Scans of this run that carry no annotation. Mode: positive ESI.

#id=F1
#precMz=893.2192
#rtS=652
893.2159 (100)
891.1898 (15)
890.1954 (4)
889.1909 (4)
873.7045 (2)
732.4562 (1)
660.9618 (2)
425.0032 (2)
420.8851 (2)
413.1776 (1)
362.9191 (2)
355.0723 (2)
315.0687 (1)
301.1468 (3)
294.9462 (1)
226.9543 (11)
216.9245 (3)
158.9706 (2)
$$$$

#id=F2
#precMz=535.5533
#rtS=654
535.5497 (100)
282.2866 (4)
269.3017 (18)
268.2994 (85)
243.2892 (18)
242.2811 (44)
242.2411 (10)
240.2087 (4)
226.2473 (4)
183.0293 (4)
135.0095 (4)
97.1038 (7)
$$$$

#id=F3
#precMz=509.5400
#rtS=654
509.5366 (100)
454.4051 (3)
285.3024 (3)
271.3235 (2)
270.3157 (17)
257.2531 (3)
256.2480 (2)
244.2691 (2)
243.2812 (4)
242.2825 (42)
242.2069 (2)
238.9022 (2)
218.9213 (2)
215.2632 (4)
214.2551 (21)
212.2413 (3)
169.0124 (2)
135.0017 (2)
111.1158 (2)
$$$$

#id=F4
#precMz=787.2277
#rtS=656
787.2229 (100)
785.1597 (5)
650.9601 (4)
511.5464 (4)
510.5313 (18)
509.5372 (69)
509.4789 (13)
432.0893 (4)
430.9249 (4)
371.0615 (4)
361.0327 (8)
360.0383 (4)
359.9974 (4)
357.0586 (4)
356.0832 (4)
355.0723 (7)
312.0280 (5)
304.9977 (4)
270.9798 (5)
270.3058 (4)
243.9454 (12)
240.0966 (5)
226.9532 (46)
167.0675 (4)
158.9705 (8)
135.0118 (10)
$$$$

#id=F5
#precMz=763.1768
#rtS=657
763.1753 (100)
431.0876 (1)
430.0877 (1)
429.0839 (1)
418.0334 (1)
417.0302 (1)
416.0352 (1)
415.0334 (1)
361.0235 (1)
360.0258 (1)
359.0254 (2)
357.0684 (1)
356.0676 (1)
355.0689 (1)
302.0619 (1)
301.0606 (2)
300.0630 (2)
299.0597 (3)
241.0947 (1)
240.0970 (1)
239.0961 (2)
226.0439 (1)
225.0438 (1)
168.0601 (1)
167.0588 (2)
$$$$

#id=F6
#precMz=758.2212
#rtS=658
504.1051 (7)
503.0999 (12)
431.0830 (7)
430.0923 (7)
429.0840 (15)
417.0339 (8)
416.0385 (9)
415.0321 (28)
361.0237 (12)
360.0266 (20)
359.0285 (53)
357.0706 (6)
356.0668 (7)
355.0691 (28)
344.9779 (11)
301.0613 (13)
300.0602 (24)
299.0615 (100)
285.0104 (8)
281.0510 (13)
241.0927 (5)
240.0952 (9)
239.0954 (44)
226.0422 (6)
225.0418 (27)
223.0666 (6)
168.0587 (5)
167.0592 (46)
$$$$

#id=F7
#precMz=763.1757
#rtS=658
763.1752 (100)
505.1037 (1)
431.0888 (1)
417.0307 (1)
416.0337 (1)
362.0291 (1)
361.0275 (2)
360.0270 (1)
359.0233 (1)
357.0610 (1)
356.0675 (1)
355.0649 (1)
344.9753 (1)
302.0591 (1)
301.0595 (2)
300.0621 (2)
299.0595 (3)
285.0122 (1)
241.0923 (1)
240.0940 (1)
239.0956 (2)
225.0445 (1)
167.0580 (2)
149.0512 (1)
$$$$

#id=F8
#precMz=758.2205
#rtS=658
504.1043 (8)
503.1054 (11)
431.0785 (6)
430.0804 (6)
429.0860 (18)
417.0348 (6)
416.0320 (12)
415.0330 (25)
361.0226 (12)
360.0264 (20)
359.0253 (53)
357.0612 (5)
356.0666 (10)
355.0681 (25)
344.9753 (15)
341.0162 (5)
301.0546 (12)
300.0629 (25)
299.0609 (100)
285.0107 (10)
281.0497 (13)
240.0982 (11)
239.0954 (50)
226.0414 (5)
225.0434 (27)
221.0872 (7)
167.0577 (41)
149.0495 (10)
$$$$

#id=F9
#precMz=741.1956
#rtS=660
429.0874 (8)
417.0343 (4)
416.0350 (7)
415.0371 (17)
361.0237 (14)
360.0267 (19)
359.0259 (59)
356.0655 (4)
355.0688 (14)
345.9766 (5)
344.9741 (17)
343.0045 (5)
341.0136 (4)
303.0192 (4)
301.0550 (14)
300.0621 (25)
299.0605 (100)
298.9871 (5)
285.0064 (10)
281.0500 (12)
239.0973 (36)
225.0451 (32)
221.0799 (4)
200.9592 (5)
168.0609 (10)
167.0574 (59)
149.0495 (11)
147.0651 (4)
$$$$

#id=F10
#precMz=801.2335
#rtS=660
504.1088 (6)
503.1048 (9)
430.0872 (6)
429.0844 (11)
417.0354 (11)
416.0372 (9)
415.0368 (27)
361.0230 (11)
360.0281 (16)
359.0253 (54)
356.0705 (8)
355.0698 (25)
344.9765 (12)
341.0191 (6)
301.0617 (12)
300.0627 (24)
299.0616 (100)
285.0001 (8)
281.0530 (12)
240.0950 (7)
239.0953 (34)
226.9498 (13)
226.0445 (6)
225.0446 (25)
168.0586 (6)
167.0589 (43)
158.9677 (9)
149.0494 (8)
$$$$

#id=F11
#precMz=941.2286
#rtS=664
941.2354 (100)
939.2153 (3)
939.1737 (2)
938.2423 (2)
938.1908 (4)
937.2568 (2)
914.1650 (3)
912.5469 (2)
430.9039 (7)
399.0163 (2)
362.9232 (8)
362.8732 (2)
357.0692 (2)
294.9292 (3)
270.9820 (3)
252.9628 (2)
227.9480 (2)
226.9533 (35)
158.9724 (3)
$$$$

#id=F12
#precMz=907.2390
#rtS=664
907.2447 (100)
905.2343 (18)
904.2459 (3)
903.1812 (4)
839.6377 (3)
836.6788 (3)
634.8693 (3)
585.5370 (3)
566.8975 (6)
557.1262 (3)
498.8959 (8)
448.9979 (3)
431.9276 (4)
430.9167 (21)
430.8853 (8)
430.8510 (3)
362.9207 (32)
362.8192 (4)
301.1386 (5)
298.0165 (3)
294.9422 (14)
228.9720 (3)
227.9590 (7)
226.9544 (93)
165.1038 (3)
158.9652 (6)
146.9413 (3)
$$$$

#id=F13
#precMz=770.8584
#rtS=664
769.1671 (24)
769.0239 (2)
768.1814 (43)
768.0643 (5)
767.1832 (50)
767.0643 (5)
767.0048 (3)
766.1774 (2)
727.4946 (4)
727.4530 (4)
430.9081 (9)
362.9296 (12)
294.9376 (7)
227.9552 (6)
226.9529 (100)
162.0585 (2)
158.9678 (12)
107.9684 (2)
$$$$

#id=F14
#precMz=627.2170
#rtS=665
625.5470 (5)
624.6295 (3)
534.3646 (3)
357.0410 (3)
349.2554 (3)
349.0678 (10)
340.3223 (3)
308.3347 (3)
303.1658 (3)
302.1434 (14)
301.1432 (100)
299.1553 (3)
288.1314 (3)
287.1746 (3)
259.2180 (3)
226.9559 (22)
220.9411 (3)
216.9688 (5)
216.9240 (5)
200.9588 (3)
158.9694 (9)
145.1031 (3)
136.0124 (3)
$$$$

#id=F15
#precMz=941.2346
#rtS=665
941.2358 (100)
939.1998 (4)
938.1934 (4)
937.3466 (4)
666.9820 (4)
498.8911 (4)
456.9774 (4)
430.9160 (13)
430.8779 (5)
394.9382 (5)
362.9352 (7)
362.9026 (6)
349.0715 (4)
312.9879 (7)
294.9390 (7)
227.9680 (6)
226.9550 (57)
226.8419 (4)
158.9624 (10)
110.1123 (5)
$$$$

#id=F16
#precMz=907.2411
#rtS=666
907.2386 (61)
905.2388 (19)
905.1984 (21)
904.2120 (4)
903.2886 (4)
903.1716 (3)
838.6808 (3)
566.9147 (10)
498.9041 (9)
435.0844 (4)
430.9138 (20)
430.8772 (6)
366.9471 (3)
363.9330 (4)
362.9292 (43)
362.8885 (8)
329.1594 (4)
299.0689 (3)
294.9316 (12)
294.8835 (4)
226.9540 (100)
158.9669 (14)
$$$$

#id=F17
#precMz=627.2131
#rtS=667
625.1751 (3)
624.6296 (3)
624.5325 (3)
550.5897 (3)
367.0823 (3)
354.9742 (3)
352.0929 (4)
350.0644 (3)
349.0573 (19)
342.1599 (4)
340.3643 (4)
303.1459 (3)
302.1444 (20)
301.1410 (100)
301.0660 (3)
245.0513 (4)
227.9717 (3)
226.9583 (7)
226.9276 (4)
218.9307 (4)
217.0809 (3)
216.9278 (7)
189.0354 (3)
161.0201 (3)
158.9707 (4)
139.0390 (3)
132.9904 (3)
$$$$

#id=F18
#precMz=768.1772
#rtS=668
768.1781 (14)
766.1741 (76)
765.9505 (3)
765.1758 (100)
764.9811 (2)
764.1755 (40)
430.9178 (2)
362.9222 (5)
294.9392 (2)
294.9176 (2)
226.9522 (34)
158.9683 (6)
$$$$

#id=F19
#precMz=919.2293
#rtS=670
919.2306 (100)
917.2815 (10)
917.2008 (21)
917.1315 (9)
851.7190 (8)
850.6602 (9)
850.5201 (6)
362.9157 (5)
359.0315 (6)
355.0455 (6)
299.1517 (5)
299.0514 (8)
226.9540 (29)
225.0674 (7)
201.0820 (7)
135.0096 (6)
$$$$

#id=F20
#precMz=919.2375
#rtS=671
919.2399 (100)
917.2420 (14)
917.1933 (9)
917.1199 (4)
916.2133 (4)
855.7469 (10)
855.6970 (5)
851.6685 (4)
850.6830 (5)
845.4061 (4)
784.1890 (4)
764.1830 (5)
755.6805 (4)
381.2784 (4)
374.8719 (6)
362.9342 (8)
362.9099 (6)
355.0614 (6)
349.0562 (4)
319.2076 (4)
308.9624 (5)
305.0894 (4)
294.9273 (6)
226.9489 (20)
200.9589 (7)
158.9768 (5)
$$$$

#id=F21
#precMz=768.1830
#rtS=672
768.1747 (13)
766.1746 (78)
765.1738 (100)
764.1774 (34)
430.9171 (3)
362.9193 (4)
294.9374 (5)
226.9521 (39)
158.9684 (8)
$$$$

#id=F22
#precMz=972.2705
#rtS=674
972.2783 (46)
970.2191 (7)
969.1750 (8)
908.7209 (6)
907.8019 (13)
907.7610 (14)
702.8680 (9)
566.8960 (13)
498.8986 (12)
433.9239 (6)
430.9054 (56)
430.8450 (8)
363.9265 (7)
362.9267 (54)
362.8234 (8)
349.0235 (6)
306.8862 (6)
294.9442 (26)
227.9593 (8)
226.9535 (100)
176.9645 (6)
158.9701 (10)
$$$$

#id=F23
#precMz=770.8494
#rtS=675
769.1669 (10)
768.7906 (2)
768.1739 (15)
767.3355 (2)
767.1811 (19)
767.1021 (3)
430.9097 (9)
367.2787 (2)
362.9222 (16)
362.8831 (3)
358.9898 (2)
301.1329 (3)
294.9447 (10)
227.9592 (11)
226.9528 (100)
226.8881 (4)
159.9733 (2)
158.9702 (18)
$$$$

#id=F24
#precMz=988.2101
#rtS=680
988.2026 (100)
986.2159 (8)
985.2274 (9)
921.2664 (6)
579.0319 (6)
498.8947 (7)
447.8970 (14)
430.9056 (13)
361.0315 (12)
357.0670 (8)
301.1361 (9)
293.8809 (6)
287.0149 (7)
226.9429 (26)
200.9638 (6)
198.9784 (7)
167.0606 (7)
158.9647 (10)
$$$$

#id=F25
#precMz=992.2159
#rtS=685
992.2141 (20)
990.2145 (74)
989.2126 (100)
988.9553 (2)
988.2151 (57)
987.2228 (6)
$$$$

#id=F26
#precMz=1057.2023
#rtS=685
1012.2034 (9)
1011.1987 (7)
1010.1838 (8)
1009.2083 (8)
990.2050 (8)
989.2170 (11)
988.2155 (8)
987.2403 (10)
568.0864 (15)
567.0811 (43)
566.0818 (54)
565.0806 (100)
544.1119 (6)
543.1184 (15)
542.1164 (18)
541.1116 (36)
494.0544 (8)
493.0650 (9)
493.0243 (5)
492.0594 (19)
491.0622 (32)
471.1014 (6)
470.1039 (6)
469.1039 (14)
468.0978 (36)
467.0962 (71)
226.9508 (12)
158.9657 (6)
$$$$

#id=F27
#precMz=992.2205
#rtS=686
992.2139 (18)
990.2198 (66)
989.9770 (2)
989.2197 (100)
988.2230 (56)
987.2089 (4)
226.9547 (3)
$$$$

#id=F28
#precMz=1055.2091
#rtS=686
1012.1752 (4)
1011.2176 (6)
1009.2010 (7)
1009.1425 (6)
990.2314 (6)
989.2141 (3)
988.2064 (4)
987.2142 (13)
569.0750 (3)
568.0629 (6)
567.0821 (26)
566.0863 (41)
565.0854 (100)
564.9694 (4)
543.1189 (8)
542.1224 (15)
542.0640 (6)
541.1213 (33)
493.0627 (12)
492.0716 (9)
491.0592 (31)
469.1024 (19)
468.1100 (16)
467.1004 (59)
466.9988 (3)
270.9795 (4)
269.0037 (4)
226.9527 (7)
$$$$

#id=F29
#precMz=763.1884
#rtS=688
763.1841 (100)
505.1121 (5)
431.0897 (4)
429.0846 (3)
418.0248 (3)
417.0348 (5)
416.0340 (6)
415.0268 (5)
362.9265 (6)
361.0278 (15)
360.0305 (9)
359.0279 (12)
357.0627 (6)
356.0732 (7)
301.0695 (6)
300.0687 (10)
299.0678 (18)
270.9753 (5)
240.0860 (5)
239.0999 (9)
227.0532 (4)
226.9569 (10)
225.0487 (4)
225.0098 (3)
223.0668 (4)
216.9264 (4)
167.0623 (16)
158.9432 (3)
$$$$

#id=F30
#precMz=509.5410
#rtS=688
509.5421 (100)
506.4572 (4)
373.2292 (4)
285.2795 (4)
283.2592 (7)
270.3204 (17)
257.1624 (4)
255.2873 (4)
243.2993 (6)
242.2883 (42)
238.9485 (4)
238.0550 (4)
228.2427 (4)
214.2609 (34)
197.2324 (4)
$$$$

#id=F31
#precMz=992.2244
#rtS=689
992.2266 (18)
990.2242 (86)
990.0628 (7)
989.9993 (3)
989.2256 (100)
988.9513 (2)
988.2211 (60)
988.0126 (3)
987.2271 (5)
856.7781 (2)
855.7238 (2)
226.9569 (7)
$$$$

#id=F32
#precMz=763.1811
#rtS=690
763.1838 (100)
760.7586 (16)
419.0236 (6)
417.0265 (11)
415.0704 (6)
415.0260 (6)
362.9147 (7)
361.0346 (11)
360.0369 (9)
359.0198 (9)
358.9920 (8)
358.0760 (6)
357.0698 (11)
356.0683 (13)
352.3321 (6)
301.1361 (6)
301.0651 (14)
300.0701 (10)
299.0669 (31)
285.0080 (7)
270.9604 (6)
239.0978 (7)
226.9541 (19)
225.0514 (14)
216.9285 (8)
168.0641 (10)
167.0591 (18)
163.1406 (6)
$$$$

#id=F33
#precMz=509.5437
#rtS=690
509.5421 (100)
507.5102 (9)
507.3009 (6)
506.4797 (6)
304.9822 (7)
283.2678 (8)
271.3269 (10)
270.3182 (28)
256.2599 (9)
242.2887 (33)
215.2584 (8)
214.2559 (25)
158.9861 (5)
127.0348 (5)
$$$$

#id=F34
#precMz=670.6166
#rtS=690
670.6133 (100)
668.6760 (7)
531.4943 (6)
349.0558 (7)
299.0703 (4)
226.9554 (9)
$$$$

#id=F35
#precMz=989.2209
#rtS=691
989.2142 (100)
987.2256 (97)
987.0676 (9)
986.9816 (5)
986.7317 (3)
986.2183 (3)
856.7454 (2)
855.7521 (4)
645.6099 (3)
448.9548 (2)
430.9067 (2)
430.0963 (2)
362.9296 (2)
359.0630 (3)
359.0234 (3)
357.0457 (3)
301.0574 (2)
300.0715 (2)
294.9398 (2)
283.0297 (2)
227.9659 (3)
226.9546 (13)
226.9004 (2)
225.0595 (2)
$$$$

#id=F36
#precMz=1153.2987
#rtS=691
1153.2925 (100)
1151.2870 (85)
1151.1509 (15)
1151.0663 (7)
1151.0082 (9)
678.8138 (6)
542.9193 (8)
498.9009 (7)
498.8485 (5)
430.9132 (9)
374.0912 (9)
373.1078 (9)
371.0841 (6)
362.9263 (17)
357.0437 (5)
355.0610 (7)
294.9404 (9)
226.9504 (28)
188.0154 (5)
158.9644 (6)
$$$$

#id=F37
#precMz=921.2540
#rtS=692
921.2540 (100)
919.1852 (17)
919.1307 (5)
855.7460 (11)
850.6872 (9)
447.9416 (5)
446.9946 (6)
430.9101 (6)
374.8373 (6)
362.9174 (9)
312.0307 (6)
308.9052 (7)
270.9098 (7)
227.9632 (9)
226.9548 (48)
158.9667 (6)
$$$$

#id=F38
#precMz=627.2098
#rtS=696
625.5418 (4)
625.4301 (2)
625.1749 (2)
350.0571 (3)
349.0572 (16)
342.1653 (2)
319.1376 (3)
302.1437 (19)
301.1385 (100)
301.0195 (2)
226.9478 (4)
$$$$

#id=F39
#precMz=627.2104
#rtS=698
625.5358 (5)
625.1786 (2)
464.5183 (2)
350.0538 (3)
349.0547 (22)
319.1530 (5)
302.1453 (32)
302.1065 (5)
301.1399 (100)
301.0593 (4)
270.9892 (3)
265.2703 (5)
245.0765 (2)
226.9598 (5)
216.9237 (3)
216.8962 (2)
171.0092 (2)
148.9910 (2)
135.0065 (4)
$$$$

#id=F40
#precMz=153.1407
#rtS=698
153.1429 (100)
144.0905 (6)
111.0974 (12)
97.1068 (6)
96.0916 (6)
96.0677 (6)
$$$$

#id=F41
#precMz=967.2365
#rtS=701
967.2443 (100)
965.2311 (22)
965.1389 (9)
963.2933 (2)
829.7074 (2)
778.2871 (3)
644.5131 (2)
603.3557 (2)
493.9112 (2)
472.9213 (4)
417.0286 (3)
404.9375 (2)
300.0633 (2)
270.9742 (4)
250.1768 (2)
226.9501 (12)
158.9637 (2)
129.9810 (2)
$$$$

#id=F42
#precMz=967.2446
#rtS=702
967.2456 (100)
965.2468 (11)
964.2784 (2)
964.2166 (2)
964.1643 (2)
963.2786 (2)
963.2084 (2)
833.2330 (1)
610.0005 (2)
479.9205 (2)
374.1052 (2)
371.1002 (2)
362.9234 (2)
294.9149 (2)
226.9516 (6)
223.0681 (1)
216.9282 (2)
200.9133 (2)
158.9605 (2)
$$$$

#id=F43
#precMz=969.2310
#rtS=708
969.2321 (71)
967.2440 (100)
967.0255 (8)
966.2316 (17)
965.2421 (10)
965.1795 (11)
939.7244 (5)
831.7330 (5)
830.7281 (6)
562.9092 (6)
543.1335 (5)
496.9362 (7)
362.9186 (11)
226.9527 (23)
$$$$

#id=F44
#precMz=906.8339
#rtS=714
904.3083 (5)
904.2590 (4)
903.7980 (3)
903.3323 (4)
903.2740 (4)
566.8727 (4)
498.8846 (8)
431.9243 (4)
430.9163 (22)
362.9219 (24)
294.9378 (12)
284.9951 (4)
237.0838 (7)
237.0499 (4)
227.9609 (4)
226.9526 (100)
158.9735 (11)
$$$$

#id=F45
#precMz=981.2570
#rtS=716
981.2525 (100)
979.2440 (22)
978.2394 (5)
977.1921 (2)
841.2032 (2)
527.2565 (2)
344.9816 (2)
226.9510 (8)
226.9026 (3)
158.9647 (3)
145.0754 (4)
119.0162 (3)
$$$$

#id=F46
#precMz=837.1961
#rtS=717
837.1954 (100)
503.0951 (1)
430.9105 (1)
430.0865 (1)
417.0305 (1)
416.0386 (1)
415.0356 (1)
375.0831 (1)
362.9282 (1)
361.0234 (1)
360.0276 (1)
359.0275 (1)
357.0662 (3)
356.0701 (4)
355.0706 (4)
301.0583 (2)
300.0585 (2)
299.0607 (3)
285.0131 (1)
241.0908 (1)
240.0872 (1)
239.0942 (4)
226.9533 (5)
225.0467 (1)
168.0580 (1)
167.0578 (1)
158.9653 (1)
149.0494 (1)
$$$$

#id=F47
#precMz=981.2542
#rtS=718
981.2590 (100)
979.2460 (35)
979.0217 (4)
978.7441 (3)
978.2763 (6)
978.2236 (4)
978.1520 (4)
977.2549 (6)
977.2132 (3)
844.2230 (3)
842.2109 (5)
841.2154 (7)
226.9534 (14)
216.9350 (3)
205.0473 (4)
158.9656 (6)
106.9609 (4)
$$$$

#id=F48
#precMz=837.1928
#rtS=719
837.1926 (100)
430.9151 (1)
417.0293 (1)
416.0325 (1)
415.0324 (1)
362.9261 (1)
361.0225 (1)
360.0284 (1)
359.0272 (1)
358.0613 (1)
357.0641 (2)
356.0648 (2)
355.0664 (3)
301.0562 (2)
300.0642 (2)
299.0569 (2)
285.0067 (1)
241.0957 (1)
240.0952 (1)
239.0953 (2)
226.9520 (2)
225.0456 (1)
168.0587 (1)
167.0557 (1)
$$$$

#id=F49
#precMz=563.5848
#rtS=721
563.5836 (100)
359.2217 (4)
310.3159 (5)
271.3143 (17)
270.3162 (57)
270.2626 (11)
269.2894 (21)
268.2979 (96)
226.9519 (63)
203.1366 (4)
158.9665 (50)
121.1151 (5)
97.1058 (5)
$$$$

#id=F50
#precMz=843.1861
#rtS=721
843.1908 (17)
841.1895 (71)
840.1919 (100)
839.1937 (75)
838.9704 (2)
226.9539 (5)
$$$$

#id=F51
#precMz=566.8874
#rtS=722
564.5778 (21)
563.5897 (36)
310.2606 (4)
297.1237 (3)
294.9436 (7)
271.3202 (7)
270.3120 (19)
270.2614 (3)
269.3037 (14)
268.3009 (47)
268.2441 (11)
244.0429 (3)
228.9635 (4)
227.9599 (6)
227.9201 (3)
226.9522 (100)
226.9002 (8)
159.9703 (6)
158.9682 (77)
158.9221 (8)
156.1716 (4)
97.1117 (4)
$$$$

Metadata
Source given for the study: animalia
MS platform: maXis
Preparation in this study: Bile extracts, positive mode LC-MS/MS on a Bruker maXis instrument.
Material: bile
Method: positive mode LC-MS/MS, maXis
Title: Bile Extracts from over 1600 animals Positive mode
